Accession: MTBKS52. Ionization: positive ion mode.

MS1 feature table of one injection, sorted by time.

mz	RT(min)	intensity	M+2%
506.466	15.46	5.5e1	-
623.619	15.46	4.6e1	-
506.248	15.46	3.2e1	-
570.588	15.46	3.1e1	-
667.657	15.46	3.0e1	-
670.628	15.46	2.7e1	-
313.906	15.46	1.6e1	-
707.668	15.46	1.1e1	-
341.265	15.46	1.1e1	-
658.620	15.47	5.9e1	-
647.626	15.47	3.8e1	-
514.528	15.47	3.0e1	-
456.457	15.47	2.6e1	-
478.434	15.47	2.1e1	-
442.433	15.47	1.5e1	-
113.964	15.47	1.4e1	-
105.953	15.47	1.2e1	-
102.505	15.47	1.1e1	-
511.497	15.47	4.1e1	-
497.484	15.47	3.3e1	-
114.015	15.47	2.2e1	-
614.557	15.48	6.3e1	-
482.466	15.48	5.2e1	-
535.503	15.48	4.1e1	-
518.475	15.48	3.6e1	-
573.513	15.48	3.4e1	-
663.645	15.48	3.0e1	-
369.304	15.48	2.3e1	-
627.585	15.48	2.2e1	-
117.958	15.48	2.1e1	-
110.017	15.48	1.9e1	-
664.656	15.49	5.3e1	-
480.444	15.49	3.9e1	-
495.470	15.49	2.5e1	-
724.651	15.49	1.7e1	-
414.291	15.49	1.2e1	-
207.016	15.49	1.1e1	-
582.587	15.50	7.1e1	-
520.483	15.50	6.4e1	-
650.646	15.50	6.0e1	-
558.500	15.50	4.8e1	-
555.565	15.50	4.1e1	-
617.564	15.50	3.3e1	-
718.696	15.50	2.9e1	-
504.461	15.50	2.7e1	-
399.298	15.50	1.9e1	-
760.735	15.50	1.2e1	-
630.586	15.51	5.6e1	-
652.651	15.51	5.5e1	-
563.529	15.51	5.5e1	-
637.637	15.51	3.9e1	-
530.475	15.51	2.7e1	-
659.612	15.51	2.7e1	-
449.358	15.51	1.6e1	-
700.676	15.52	4.4e1	-
507.264	15.52	4.1e1	-
142.990	15.52	3.3e1	-
483.467	15.52	2.3e1	-
671.633	15.52	1.7e1	-
632.602	15.53	6.5e1	-
565.548	15.53	5.8e1	-
603.569	15.53	4.0e1	-
556.561	15.53	3.8e1	-
692.680	15.53	3.1e1	-
143.067	15.53	2.6e1	-
708.708	15.53	1.9e1	-
467.418	15.53	1.2e1	-
648.630	15.53	6.8e1	-
577.543	15.53	5.4e1	-
484.481	15.53	5.1e1	-
642.595	15.53	4.4e1	-
499.503	15.53	2.7e1	-
706.702	15.53	2.6e1	-
457.314	15.53	2.1e1	-
505.449	15.53	1.9e1	-
136.025	15.53	1.7e1	-
687.666	15.54	2.4e1	-
754.715	15.54	1.4e1	-
646.621	15.55	6.6e1	-
567.563	15.55	6.3e1	-
664.669	15.55	5.5e1	-
572.509	15.55	5.0e1	-
186.981	15.55	4.8e1	-
589.552	15.55	4.2e1	-
117.962	15.55	1.9e1	-
746.759	15.55	1.5e1	-
585.613	15.55	1.1e1	-
616.578	15.56	7.1e1	-
498.502	15.56	5.8e1	-
482.459	15.56	5.1e1	-
542.548	15.56	4.6e1	-
716.691	15.56	4.1e1	-
527.528	15.56	3.6e1	-
601.538	15.56	3.3e1	-
712.671	15.56	2.6e1	-
728.711	15.56	2.1e1	-
113.963	15.56	1.3e1	-
649.639	15.57	4.0e1	-
583.587	15.57	3.8e1	-
645.598	15.57	3.5e1	-
